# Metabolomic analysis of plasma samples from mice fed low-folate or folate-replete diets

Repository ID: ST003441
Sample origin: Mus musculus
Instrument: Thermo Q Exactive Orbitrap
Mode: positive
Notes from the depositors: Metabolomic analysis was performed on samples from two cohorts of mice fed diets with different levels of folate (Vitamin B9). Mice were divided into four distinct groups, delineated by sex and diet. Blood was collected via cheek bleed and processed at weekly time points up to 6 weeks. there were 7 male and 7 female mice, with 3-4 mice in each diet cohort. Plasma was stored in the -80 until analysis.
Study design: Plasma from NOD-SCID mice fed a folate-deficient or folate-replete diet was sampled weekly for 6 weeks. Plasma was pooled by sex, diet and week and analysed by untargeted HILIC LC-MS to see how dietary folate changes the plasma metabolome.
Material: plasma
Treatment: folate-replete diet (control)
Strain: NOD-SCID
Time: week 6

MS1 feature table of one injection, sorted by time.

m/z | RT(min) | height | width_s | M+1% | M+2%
212.179 | 7.18 | 2.0e5 | 18 | - | -
170.085 | 7.18 | 1.6e5 | 11 | - | -
739.268 | 7.18 | 1.6e5 | 17 | - | -
273.048 | 7.18 | 1.5e5 | 14 | - | -
301.111 | 7.18 | 1.5e5 | 12 | - | -
202.065 | 7.18 | 1.4e5 | 13 | - | -
985.309 | 7.18 | 1.3e5 | 11 | - | -
234.012 | 7.18 | 1.3e5 | 13 | - | -
790.620 | 7.18 | 1.2e5 | 17 | - | -
118.073 | 7.18 | 1.2e5 | 12 | - | -
126.055 | 7.18 | 1.2e5 | 13 | - | -
212.129 | 7.18 | 8.0e4 | 6 | - | -
834.517 | 7.20 | 4.9e5 | 17 | - | -
283.126 | 7.20 | 4.7e5 | 15 | - | -
262.148 | 7.20 | 4.3e5 | 23 | - | -
159.113 | 7.20 | 3.8e5 | 15 | - | -
872.705 | 7.20 | 3.2e5 | 9 | - | -
232.014 | 7.20 | 2.7e5 | 13 | - | -
878.998 | 7.20 | 2.5e5 | 14 | - | -
911.184 | 7.20 | 2.3e5 | 23 | - | -
879.108 | 7.20 | 1.7e5 | 12 | - | -
524.216 | 7.20 | 1.3e5 | 13 | - | -
422.184 | 7.20 | 1.3e5 | 14 | - | -
245.150 | 7.20 | 9.3e4 | 25 | - | -
434.334 | 7.20 | 9.1e4 | 9 | - | -
192.074 | 7.20 | 8.0e4 | 11 | - | -
278.065 | 7.20 | 7.8e4 | 8 | - | -
872.993 | 7.22 | 9.6e5 | 22 | - | -
762.590 | 7.22 | 4.8e5 | 25 | - | -
614.180 | 7.22 | 3.7e5 | 46 | - | -
171.090 | 7.22 | 2.6e5 | 12 | - | -
356.218 | 7.22 | 2.2e5 | 15 | - | -
910.934 | 7.22 | 2.1e5 | 23 | - | -
275.039 | 7.22 | 2.0e5 | 12 | - | -
373.138 | 7.22 | 1.8e5 | 14 | - | -
73.078 | 7.22 | 1.7e5 | 11 | - | -
249.127 | 7.22 | 1.6e5 | 12 | - | -
176.128 | 7.22 | 1.2e5 | 26 | - | -
84.508 | 7.22 | 1.2e5 | 20 | - | -
296.079 | 7.22 | 1.1e5 | 7 | - | -
175.090 | 7.22 | 1.1e5 | 12 | - | -
228.123 | 7.22 | 9.7e4 | 13 | - | -
904.588 | 7.22 | 8.6e4 | 6 | - | -
876.662 | 7.24 | 7.4e5 | 12 | - | -
162.050 | 7.24 | 6.4e5 | 15 | - | -
116.071 | 7.24 | 5.6e5 | 5 | - | -
500.297 | 7.24 | 4.4e5 | 18 | 31 | -
834.416 | 7.24 | 3.9e5 | 12 | 94 | -
119.083 | 7.24 | 3.7e5 | 12 | - | -
96.081 | 7.24 | 3.7e5 | 12 | - | -
763.993 | 7.24 | 3.4e5 | 19 | - | -
221.034 | 7.24 | 2.3e5 | 15 | - | -
76.088 | 7.24 | 2.2e5 | 9 | - | -
657.202 | 7.24 | 2.1e5 | 38 | - | -
374.213 | 7.24 | 1.9e5 | 11 | - | -
192.131 | 7.24 | 1.6e5 | 52 | - | -
130.050 | 7.24 | 1.4e5 | 20 | - | -
207.019 | 7.24 | 1.4e5 | 15 | - | -
196.064 | 7.24 | 1.3e5 | 15 | - | -
223.033 | 7.24 | 1.2e5 | 11 | - | -
731.605 | 7.24 | 1.1e5 | 25 | - | -
86.951 | 7.24 | 1.0e5 | 26 | - | -
627.534 | 7.24 | 1.0e5 | 8 | - | -
226.108 | 7.24 | 9.8e4 | 8 | - | -
876.884 | 7.26 | 8.7e5 | 9 | - | -
870.560 | 7.26 | 6.5e5 | 32 | - | -
834.817 | 7.26 | 6.4e5 | 19 | - | -
872.849 | 7.26 | 6.0e5 | 12 | 63 | -
986.371 | 7.26 | 5.6e5 | 7 | - | -
618.182 | 7.26 | 4.0e5 | 54 | - | -
764.369 | 7.26 | 2.9e5 | 17 | - | -
877.328 | 7.26 | 2.4e5 | 13 | - | -
986.620 | 7.26 | 2.3e5 | 14 | - | -
981.193 | 7.26 | 1.9e5 | 36 | - | -
80.049 | 7.26 | 1.9e5 | 24 | - | -
879.222 | 7.26 | 1.8e5 | 6 | - | -
84.396 | 7.26 | 1.7e5 | 41 | - | -
87.511 | 7.26 | 1.3e5 | 12 | - | -
189.149 | 7.26 | 1.2e5 | 19 | - | -
396.168 | 7.26 | 1.1e5 | 19 | - | -
876.772 | 7.28 | 9.0e5 | 8 | - | -
227.139 | 7.28 | 6.7e5 | 13 | - | -
150.058 | 7.28 | 4.5e5 | 7 | - | -
118.053 | 7.28 | 4.0e5 | 12 | - | -
187.108 | 7.28 | 3.5e5 | 23 | - | -
764.245 | 7.28 | 3.4e5 | 27 | - | -
165.088 | 7.28 | 1.7e5 | 39 | - | -
763.594 | 7.28 | 1.0e5 | 7 | - | -
927.129 | 7.30 | 7.0e5 | 20 | 99 | -
197.129 | 7.30 | 3.3e5 | 56 | - | -
304.175 | 7.30 | 3.0e5 | 18 | - | -
118.092 | 7.30 | 2.2e5 | 6 | - | -
873.993 | 7.30 | 1.8e5 | 19 | - | -
910.683 | 7.30 | 1.7e5 | 21 | - | -
988.373 | 7.30 | 1.6e5 | 11 | - | -
109.076 | 7.30 | 1.5e5 | 43 | - | -
893.003 | 7.30 | 1.5e5 | 8 | - | -
207.063 | 7.30 | 1.2e5 | 8 | - | -
213.113 | 7.30 | 1.2e5 | 11 | - | -
197.053 | 7.30 | 1.2e5 | 8 | - | -
